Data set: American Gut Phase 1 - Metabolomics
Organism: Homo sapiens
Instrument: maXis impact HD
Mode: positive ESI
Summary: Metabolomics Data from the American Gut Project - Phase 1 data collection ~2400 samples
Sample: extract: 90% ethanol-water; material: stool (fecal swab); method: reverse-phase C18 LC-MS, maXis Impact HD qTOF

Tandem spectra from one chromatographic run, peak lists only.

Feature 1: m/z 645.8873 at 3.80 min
#m/z, Intensity
645.891, 999
644.013, 848
133.087, 504
643.905, 429
637.376, 334
89.061, 310
643.408, 306
634.893, 286
637.873, 266
177.113, 260
635.398, 260
265.169, 169
80.056, 165
638.394, 161
276.155, 147
124.083, 113
188.104, 111
621.688, 103
298.171, 99
548.217, 87
232.127, 85
116.078, 83
549.139, 83
560.934, 81
635.910, 79
166.099, 77
441.257, 75
591.882, 75

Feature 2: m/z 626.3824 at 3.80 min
#m/z, Intensity
623.032, 999
624.033, 307
541.009, 123
133.086, 66
245.938, 64
221.140, 54
89.062, 52
290.925, 47
622.025, 45
331.955, 39
393.964, 35
476.993, 32
177.114, 31
227.929, 31
269.938, 31
478.993, 31
624.366, 29
414.977, 28
243.939, 27
246.922, 27
558.017, 25
228.910, 23
351.956, 21
415.974, 21
247.935, 21
289.948, 21
559.023, 21
623.893, 20

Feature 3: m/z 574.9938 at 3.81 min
#m/z, Intensity
133.086, 999
89.061, 860
177.112, 548
437.235, 544
525.285, 389
569.326, 364
567.302, 260
481.266, 239
232.139, 225
467.231, 219
221.140, 215
261.139, 208
331.173, 194
569.982, 194
134.086, 187
155.102, 170
274.183, 170
568.339, 160
279.147, 149
475.581, 146
572.019, 146
371.233, 139
121.066, 135
421.267, 135
516.288, 135
527.321, 135
229.067, 132
305.160, 132

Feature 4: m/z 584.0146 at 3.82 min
#m/z, Intensity
133.086, 999
89.060, 716
327.204, 254
177.113, 252
113.061, 185
243.125, 136
582.290, 128
239.155, 111
111.046, 105
372.229, 105
415.251, 101
134.087, 99
175.098, 97
584.021, 90
305.161, 88
482.166, 84
131.072, 82
503.313, 80
351.195, 78
560.097, 78
575.001, 78
481.252, 76
580.823, 76
166.085, 73
321.119, 73
342.141, 73
450.278, 73
532.300, 73

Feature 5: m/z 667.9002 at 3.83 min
#m/z, Intensity
667.903, 999
665.921, 598
657.406, 437
665.424, 362
133.088, 359
193.052, 333
89.063, 314
659.390, 171
656.900, 139
298.177, 133
619.941, 129
320.684, 126
267.150, 120
387.118, 120
622.030, 116
277.107, 110
149.026, 107
325.133, 107
476.954, 107
567.313, 107
618.288, 107
414.772, 103
640.862, 103
137.131, 100
480.255, 100
545.339, 100
114.073, 97
194.054, 97

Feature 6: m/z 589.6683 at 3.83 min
#m/z, Intensity
89.062, 999
133.087, 903
481.261, 303
177.113, 300
576.662, 297
569.319, 262
584.335, 252
583.995, 249
393.209, 239
525.287, 220
526.292, 217
199.123, 207
210.117, 185
263.156, 185
207.054, 182
287.150, 182
194.015, 169
587.053, 160
87.046, 153
583.002, 150
305.161, 144
415.255, 144
438.238, 144
574.649, 137
201.130, 134
307.833, 134
584.664, 134
437.394, 131

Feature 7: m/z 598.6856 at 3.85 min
#m/z, Intensity
89.059, 999
133.087, 655
177.109, 254
87.047, 226
327.200, 217
221.138, 186
525.290, 164
501.368, 152
526.294, 150
596.989, 150
131.069, 138
591.678, 138
580.867, 135
175.101, 133
547.334, 130
144.082, 124
561.326, 124
357.894, 121
514.803, 119
115.075, 116
199.121, 113
262.128, 113
481.269, 113
530.047, 113
217.762, 110
485.378, 110
270.158, 107
342.205, 107

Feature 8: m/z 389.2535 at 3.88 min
#m/z, Intensity
389.250, 999
372.190, 32
331.211, 30
196.955, 29
86.098, 24
253.951, 24
94.069, 23
334.978, 23
283.265, 22
139.012, 22
348.990, 22
121.105, 21
353.243, 21
89.058, 20
230.999, 20
317.041, 20
339.253, 20
297.178, 19
149.000, 18
200.099, 18
333.661, 18
149.028, 18
309.135, 17
247.931, 16
264.086, 15
269.937, 15
165.071, 14
360.010, 14

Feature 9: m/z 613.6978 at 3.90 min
#m/z, Intensity
133.086, 999
89.060, 929
177.112, 539
113.061, 164
371.243, 160
137.060, 154
95.048, 142
309.193, 140
155.102, 135
611.328, 135
239.150, 133
611.997, 133
221.140, 125
99.046, 121
262.138, 115
504.302, 105
164.112, 100
251.095, 94
287.146, 90
195.124, 88
569.310, 88
283.183, 86
277.102, 82
611.689, 82
578.947, 80
328.213, 76
419.268, 76
385.203, 72

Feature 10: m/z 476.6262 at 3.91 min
#m/z, Intensity
133.085, 999
89.061, 580
177.114, 501
155.102, 391
102.068, 313
80.057, 219
221.140, 191
124.081, 145
199.124, 119
254.144, 104
146.095, 98
125.084, 78
142.093, 76
263.141, 74
298.166, 74
425.226, 74
188.107, 70
428.949, 70
452.981, 67
287.690, 65
164.100, 63
320.150, 63
406.043, 63
434.956, 63
115.064, 61
264.065, 61
459.289, 59
87.039, 56

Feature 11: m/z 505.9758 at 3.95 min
#m/z, Intensity
133.087, 999
177.114, 689
89.061, 564
199.124, 517
155.099, 350
124.086, 289
221.149, 181
117.092, 166
166.092, 158
168.117, 143
497.006, 140
133.979, 137
102.071, 120
452.224, 117
145.051, 111
217.116, 105
80.057, 102
278.834, 102
243.158, 96
503.308, 96
176.106, 93
335.090, 93
417.418, 93
449.945, 93
111.075, 91
298.169, 91
241.133, 88
350.132, 88

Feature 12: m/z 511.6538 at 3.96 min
#m/z, Intensity
133.088, 999
89.060, 639
144.078, 380
221.138, 318
188.104, 283
319.220, 152
438.177, 152
146.094, 149
205.113, 135
199.124, 131
424.201, 124
173.081, 121
393.238, 118
243.121, 114
124.081, 107
168.105, 107
243.157, 107
503.298, 107
206.777, 104
102.068, 100
134.093, 100
210.126, 100
317.056, 100
429.101, 100
163.131, 97
267.146, 97
474.097, 97
153.078, 93

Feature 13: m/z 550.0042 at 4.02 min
#m/z, Intensity
177.111, 999
89.061, 764
155.099, 378
221.137, 369
133.088, 361
146.093, 321
199.126, 321
188.106, 280
243.156, 190
265.161, 190
254.138, 158
102.069, 156
87.040, 148
175.099, 139
111.072, 136
168.110, 134
274.142, 126
232.133, 119
270.193, 101
276.169, 101
414.482, 96
117.095, 94
277.105, 94
80.056, 92
122.013, 92
481.246, 92
166.084, 89
124.079, 87

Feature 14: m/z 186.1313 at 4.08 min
#m/z, Intensity
163.115, 999
127.094, 388
145.102, 303
181.128, 199
77.007, 160
163.940, 77
107.052, 75
121.071, 75
100.069, 64
132.067, 64
164.116, 58
75.027, 53
144.992, 53
164.987, 53
116.059, 51
79.021, 49
84.962, 49
93.039, 49
169.011, 38
76.026, 35

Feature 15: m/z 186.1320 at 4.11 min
#m/z, Intensity
163.115, 999
181.126, 255
145.105, 204
127.095, 183
128.102, 100
75.029, 64
99.063, 64
151.078, 64
118.944, 60
136.092, 60
163.942, 57
143.956, 51
177.018, 51
104.061, 45
141.959, 45
160.076, 43
118.073, 40
122.072, 40
164.122, 38
162.000, 36
77.006, 32
97.991, 30

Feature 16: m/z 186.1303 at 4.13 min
#m/z, Intensity
163.116, 999
181.126, 250
186.131, 205
127.094, 139
145.107, 132
164.122, 123
139.006, 61
117.982, 57
131.105, 57
77.010, 52
121.072, 42
140.987, 37
157.978, 37
145.928, 35
165.116, 34
97.049, 32
143.086, 32
79.023, 30
180.044, 29

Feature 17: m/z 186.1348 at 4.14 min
#m/z, Intensity
163.116, 999
145.107, 368
181.127, 254
75.028, 149
127.093, 130
181.952, 91
164.114, 70
79.021, 63
84.961, 46
77.006, 44
98.990, 42
147.081, 41
128.097, 38
121.071, 36
135.943, 32
140.119, 32
165.982, 32
107.054, 28
131.089, 28
135.080, 25
183.119, 25
97.995, 24
145.159, 24

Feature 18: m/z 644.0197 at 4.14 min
#m/z, Intensity
644.012, 999
133.086, 228
641.010, 225
89.060, 190
349.187, 159
199.015, 144
471.674, 134
120.091, 131
322.165, 122
210.112, 115
287.168, 115
243.148, 109
630.339, 109
641.802, 106
217.107, 103
221.144, 103
396.166, 103
593.016, 103
367.152, 100
563.371, 100
583.161, 100
254.144, 97
625.356, 94
303.993, 87
341.009, 87
177.114, 84
203.028, 84
231.096, 81

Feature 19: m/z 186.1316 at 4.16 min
#m/z, Intensity
163.115, 999
181.125, 252
145.104, 238
127.093, 188
117.020, 76
83.085, 52
117.070, 49
164.121, 49
89.045, 47
105.937, 43
139.077, 43
158.999, 43
182.125, 43
180.021, 41
77.006, 40
161.097, 38
186.132, 38
146.006, 34

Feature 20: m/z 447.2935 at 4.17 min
#m/z, Intensity
447.296, 999
386.019, 100
363.159, 89
374.162, 86
348.933, 83
306.948, 80
334.103, 80
365.010, 80
149.024, 75
435.257, 75
200.093, 72
360.980, 72
388.061, 69
227.139, 63
130.051, 60
344.965, 60
365.120, 60
395.089, 60
445.233, 60
345.014, 57
416.007, 57
374.226, 55
445.699, 55
114.066, 52
178.098, 52
341.164, 46

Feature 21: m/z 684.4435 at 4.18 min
#m/z, Intensity
684.445, 999
666.425, 458
209.117, 316
630.407, 204
500.346, 167
550.352, 149
89.059, 144
622.045, 140
667.430, 128
668.445, 126
146.093, 99
534.394, 96
612.393, 92
468.303, 85
382.218, 82
423.151, 82
349.969, 80
200.063, 78
383.279, 78
401.262, 78
501.335, 78
514.300, 78
577.410, 73
369.160, 71
448.263, 71
631.422, 71
255.893, 69
261.231, 69

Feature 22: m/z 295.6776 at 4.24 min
#m/z, Intensity
287.165, 999
295.677, 819
278.157, 210
234.060, 127
135.099, 121
278.110, 100
279.190, 97
95.009, 81
160.987, 81
178.013, 78
141.959, 75
167.101, 75
229.105, 75
120.913, 73
156.021, 70
168.085, 70
218.153, 70
238.103, 70
280.140, 70
179.005, 67
216.099, 67
254.132, 65
284.063, 65
236.087, 59
293.098, 59
202.169, 57
95.085, 54
252.038, 54

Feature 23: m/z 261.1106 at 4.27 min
#m/z, Intensity
111.083, 999
259.100, 777
171.017, 694
180.170, 666
245.151, 666
205.153, 555
117.068, 500
243.138, 500
246.219, 444

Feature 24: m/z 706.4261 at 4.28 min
#m/z, Intensity
706.427, 999
616.395, 394
345.113, 202
704.383, 199
224.904, 133
622.020, 133
265.157, 118
613.282, 118
642.703, 112
223.916, 102
253.196, 102
422.735, 99
655.104, 96
586.377, 93
515.316, 90
209.117, 84
586.001, 84
702.257, 84
97.066, 81
388.787, 81
602.034, 81
287.158, 78
576.362, 78
435.170, 74
617.402, 74
618.109, 74
704.289, 74
188.032, 71

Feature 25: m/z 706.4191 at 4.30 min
#m/z, Intensity
706.420, 999
616.396, 290
644.012, 236
620.989, 129
287.160, 127
704.329, 110
595.699, 107
659.843, 104
704.506, 104
183.117, 101
548.944, 98
562.084, 93
582.914, 90
616.356, 90
311.016, 87
579.312, 87
406.215, 84
174.066, 82
479.209, 82
509.232, 82
613.258, 82
146.911, 79
704.450, 79
383.228, 76
515.307, 76
612.352, 76
406.950, 73
511.208, 73

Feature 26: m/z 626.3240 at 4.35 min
#m/z, Intensity
623.032, 999
624.034, 268
622.033, 100
541.011, 98
331.955, 57
245.939, 52
626.324, 49
478.991, 49
247.935, 49
274.933, 45
559.021, 42
474.252, 39
393.978, 35
243.942, 31
289.943, 27
413.980, 27
241.947, 25
624.415, 23
476.992, 22
477.994, 22
329.960, 21
492.266, 21
167.936, 21
290.929, 21
248.921, 20
285.951, 20
311.945, 19
210.925, 19

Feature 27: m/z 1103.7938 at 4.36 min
#m/z, Intensity
552.401, 999
553.402, 373
418.306, 151
436.308, 137
574.373, 130
489.364, 97
811.652, 78
147.082, 76
501.347, 76
601.852, 76
535.389, 71
590.360, 71
985.418, 71
1020.568, 71
318.211, 68
1088.959, 68
334.248, 66
602.525, 66
823.556, 66
260.136, 64
360.214, 59
372.207, 59
538.154, 59
985.345, 59
990.697, 59
554.413, 57
850.578, 57
209.113, 54

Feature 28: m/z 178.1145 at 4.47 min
#m/z, Intensity
91.056, 999
119.047, 864
135.114, 491
159.002, 440
172.949, 406
168.026, 356

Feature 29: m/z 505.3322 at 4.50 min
#m/z, Intensity
505.336, 999
133.081, 51
466.980, 50
496.050, 50
442.887, 47
472.311, 45
175.130, 41
307.189, 39
225.081, 38
241.119, 36
353.247, 36
354.222, 36
427.211, 36
353.061, 33
462.247, 33
337.939, 32
482.119, 32
129.102, 30
211.110, 29
317.015, 29
361.162, 27
321.790, 26
363.333, 24
462.073, 24

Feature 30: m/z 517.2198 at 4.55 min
#m/z, Intensity
142.939, 999
517.220, 491
131.074, 75
177.015, 55
193.049, 55
435.184, 54
232.135, 49
398.275, 49
514.153, 47
363.018, 45
144.931, 44
268.920, 42
332.124, 42
357.290, 39
401.882, 39
177.114, 35
293.220, 34
221.156, 30
319.173, 30
401.239, 30
453.204, 30
470.182, 30
439.034, 27

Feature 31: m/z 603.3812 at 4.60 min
#m/z, Intensity
603.380, 999
486.286, 135
584.370, 95
265.154, 82
514.304, 73
529.306, 62
357.282, 60
530.326, 59
601.810, 53
482.291, 52
101.064, 50
207.114, 50
467.286, 50
225.798, 49
564.661, 47
100.951, 46
540.717, 46
398.959, 44
80.056, 43
528.305, 43
150.059, 42
468.299, 42
134.093, 40
188.105, 40
601.770, 40
427.172, 39
164.103, 37
174.186, 37

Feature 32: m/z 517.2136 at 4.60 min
#m/z, Intensity
142.938, 999
517.219, 232
397.270, 173
144.932, 93
253.070, 93
191.092, 79
233.149, 79
504.651, 79
145.055, 76
239.160, 76
476.051, 76
235.964, 74
391.181, 74
503.300, 74
515.263, 74
447.278, 68
327.209, 65
365.201, 65
515.383, 59
223.041, 57
501.309, 57
515.160, 57
147.106, 54
240.951, 54
365.034, 54
191.012, 51
277.122, 51
390.769, 45

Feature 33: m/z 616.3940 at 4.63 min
#m/z, Intensity
616.393, 999
245.937, 160
475.991, 150
331.955, 149
274.932, 141
540.007, 135
227.929, 120
269.936, 110
393.970, 106
248.915, 103
290.930, 103
267.944, 101
287.944, 100
243.940, 99
309.955, 95
212.913, 92
558.018, 86
413.980, 77
228.908, 76
351.967, 71
289.945, 70
250.913, 67
247.932, 65
246.922, 64
206.971, 63
455.992, 63
349.959, 61
285.953, 60

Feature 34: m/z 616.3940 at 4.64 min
#m/z, Intensity
616.394, 999
540.003, 88
245.940, 65
393.968, 60
247.935, 54
212.916, 53
290.926, 46
351.960, 42
243.939, 39
598.386, 38
331.956, 31
287.948, 30
248.916, 29
227.927, 29
267.942, 27
289.942, 27
254.925, 26
268.925, 26
500.301, 26
542.325, 26
246.919, 24
210.919, 24
232.920, 23
475.986, 23
228.911, 23
269.933, 22
613.245, 22
228.978, 21

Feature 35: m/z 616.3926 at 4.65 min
#m/z, Intensity
616.392, 999
245.938, 89
393.969, 71
331.952, 68
228.914, 60
247.933, 60
540.005, 59
413.975, 56
287.948, 52
248.917, 52
246.924, 49
290.932, 47
227.927, 44
613.248, 44
349.964, 43
243.940, 42
274.933, 39
558.019, 38
311.949, 36
511.209, 32
351.960, 32
212.914, 31
185.982, 31
413.238, 31
288.933, 31
267.943, 30
250.914, 30
242.931, 29

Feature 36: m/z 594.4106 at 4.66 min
#m/z, Intensity
576.402, 999
529.217, 391
577.395, 370
209.117, 234
500.334, 223
511.203, 166
401.267, 147
493.200, 121
100.078, 117
517.359, 110
530.209, 104
285.186, 95
418.294, 93
413.234, 84
298.173, 80
359.312, 80
173.061, 78
205.129, 78
216.183, 76
374.274, 76
594.404, 76
117.110, 74
133.090, 74
345.212, 74
546.783, 74
559.383, 71
269.109, 69
452.197, 69

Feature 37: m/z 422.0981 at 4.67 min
#m/z, Intensity
422.103, 999
258.033, 490
286.029, 437
376.061, 311
318.052, 205
403.013, 139
259.022, 116
287.028, 108
304.037, 105
346.091, 98
364.119, 90
383.201, 80
107.084, 72
347.088, 72
202.044, 69
399.236, 67
319.064, 64
285.256, 62
370.238, 62
420.090, 59
230.021, 56
361.288, 56
377.044, 56
405.167, 56
407.343, 56
263.162, 54
327.110, 54
348.054, 54

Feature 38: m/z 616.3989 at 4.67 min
#m/z, Intensity
616.394, 999
540.001, 316
245.939, 287
289.943, 279
247.934, 258
269.936, 226
274.935, 226
287.948, 224
393.971, 210
243.942, 192
290.926, 191
477.998, 176
309.951, 170
227.924, 167
613.243, 166
558.018, 134
349.965, 132
455.987, 128
225.931, 125
267.940, 123
517.229, 121
246.925, 118
311.950, 116
312.938, 116
212.914, 114
229.921, 113
331.951, 113
351.964, 102

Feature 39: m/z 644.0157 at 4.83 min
#m/z, Intensity
644.011, 999
621.290, 113
633.332, 113
189.162, 105
539.024, 105
446.658, 102
640.412, 102
642.332, 99
216.089, 97
641.002, 97
641.304, 97
632.052, 91
177.115, 88
133.085, 86
212.919, 86
418.743, 86
308.882, 83
613.841, 80
114.059, 77
581.298, 77
578.356, 75
318.041, 69
560.275, 69
606.049, 69
641.500, 69
243.039, 66
565.034, 66
583.117, 66

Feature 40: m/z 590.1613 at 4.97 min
#m/z, Intensity
590.161, 999
532.154, 170
531.158, 157
471.126, 136
472.132, 118
587.052, 118
587.288, 118
485.008, 109
529.532, 109
494.662, 106
527.646, 97
583.276, 94
377.001, 91
515.848, 91
159.116, 88
473.176, 88
414.193, 85
533.178, 85
573.244, 85
571.686, 82
588.177, 82
225.989, 79
272.944, 79
473.131, 79
321.964, 76
355.001, 76
457.116, 76
522.757, 76

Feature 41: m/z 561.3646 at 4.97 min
#m/z, Intensity
561.359, 999
133.084, 119
171.133, 116
488.026, 106
192.982, 100
357.003, 100
99.980, 90
254.091, 87
285.203, 87
462.405, 84
228.128, 80
543.872, 80
211.149, 77
470.846, 77
200.059, 74
247.014, 74
313.916, 71
362.182, 67
485.249, 64
544.321, 64
540.006, 55

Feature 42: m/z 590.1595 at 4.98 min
#m/z, Intensity
590.164, 999
531.138, 158
473.138, 100
472.138, 86
280.139, 79
511.182, 73
454.969, 71
341.116, 69
532.134, 67
437.076, 65
245.279, 63
471.124, 63
530.028, 63
393.003, 60
588.206, 60
483.169, 58
521.015, 56
457.970, 54
588.145, 54
97.105, 52
245.055, 52
443.100, 52
587.387, 52
342.772, 50
467.355, 50
506.298, 50
233.104, 46
473.050, 46

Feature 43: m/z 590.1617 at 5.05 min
#m/z, Intensity
590.159, 999
472.132, 178
531.145, 133
532.156, 55
350.243, 54
588.182, 54
403.426, 51
533.146, 51
488.591, 49
587.048, 49
327.129, 47
515.911, 47
228.973, 46
443.048, 42
218.969, 41
260.051, 40
473.129, 40
547.079, 37
445.124, 36
487.226, 36
296.074, 34
441.178, 34
511.189, 34
284.184, 33
532.108, 32
207.041, 30
372.908, 30
578.958, 30

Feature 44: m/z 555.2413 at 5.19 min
#m/z, Intensity
555.243, 999
553.263, 286
173.136, 227
496.220, 148
495.226, 132
132.088, 111
518.323, 111
144.049, 101
546.304, 98
131.088, 95
268.158, 95
552.258, 92
227.067, 89
455.173, 89
529.294, 89
442.270, 86
84.082, 83
123.082, 83
436.204, 83
155.078, 80
437.202, 80
454.734, 80
165.166, 77
509.074, 74
513.298, 74
514.036, 74
552.401, 74
165.090, 71

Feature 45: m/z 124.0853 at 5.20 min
#m/z, Intensity
124.087, 999
81.057, 79
82.067, 77
83.062, 65
106.069, 65

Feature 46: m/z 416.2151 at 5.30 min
#m/z, Intensity
119.086, 999
120.090, 106
135.079, 105
391.147, 57
281.139, 49
147.067, 35
107.086, 32
117.068, 28
129.054, 27
221.158, 26
392.155, 23
112.052, 22
98.075, 19
269.237, 19
179.032, 19
119.921, 17
282.139, 16
129.081, 16
77.039, 15
85.028, 15
103.060, 15
109.064, 15
131.088, 14
213.161, 14
377.041, 14
115.054, 14
97.028, 13
393.989, 13

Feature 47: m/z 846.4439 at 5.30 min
#m/z, Intensity
437.197, 999
415.213, 334
119.088, 221
135.081, 144
438.203, 99
281.138, 87
175.152, 83
748.259, 83
432.232, 75
435.726, 69
751.064, 65
278.239, 59
431.062, 59
761.274, 59
175.115, 55
409.170, 55
343.122, 51
415.113, 49
457.085, 49
184.071, 45
550.800, 45
610.314, 45
805.016, 45
827.510, 45
257.166, 43
467.238, 43
637.988, 43
759.426, 43

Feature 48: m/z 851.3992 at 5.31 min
#m/z, Intensity
437.195, 999
438.198, 214
439.203, 118
417.231, 36
510.042, 33
381.204, 31
119.090, 30
436.222, 29
416.211, 28
165.091, 27
779.112, 27
385.203, 26
500.015, 26
788.315, 26
260.845, 25
571.246, 25
808.993, 25
848.498, 25
709.284, 24
806.156, 24
149.024, 23
385.144, 23
432.254, 22
625.375, 22
701.041, 22
833.115, 22
503.301, 21
749.026, 21

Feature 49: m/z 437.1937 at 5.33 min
#m/z, Intensity
437.192, 999
412.131, 135
392.152, 91
391.153, 61
220.077, 48
350.953, 46
329.255, 45
296.216, 43
195.116, 42
242.997, 42
431.134, 42
162.986, 40
386.189, 39
406.177, 39
209.967, 37
430.136, 37
414.132, 36
369.183, 34
434.095, 33
260.002, 31
296.827, 31
307.998, 31
404.274, 31
212.922, 30
273.042, 30
360.153, 30
388.144, 30
399.234, 30

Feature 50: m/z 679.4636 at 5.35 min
#m/z, Intensity
679.461, 999
677.303, 116
365.252, 85
645.564, 81
325.080, 77
622.011, 77
181.103, 75
353.179, 75
355.188, 73
335.181, 66
640.052, 60
265.230, 58
412.202, 58
119.088, 56
658.568, 52
343.128, 50
375.163, 50
376.023, 50
253.920, 48
554.788, 48
609.663, 48
657.022, 48
211.150, 46
336.165, 46
519.332, 46
535.163, 46
559.125, 46
357.151, 44

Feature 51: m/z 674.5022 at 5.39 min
#m/z, Intensity
674.511, 999
175.135, 500
117.089, 350
131.073, 341
357.117, 271
220.171, 173
221.150, 173
512.175, 168
614.685, 168
411.197, 159
617.175, 159
344.137, 149
657.649, 149
657.478, 140
149.027, 131
672.731, 131
350.258, 126
558.167, 126
118.095, 121
635.262, 121
345.145, 117
321.163, 112
583.252, 112
640.999, 112
658.475, 112
359.150, 107
461.182, 103
503.279, 103
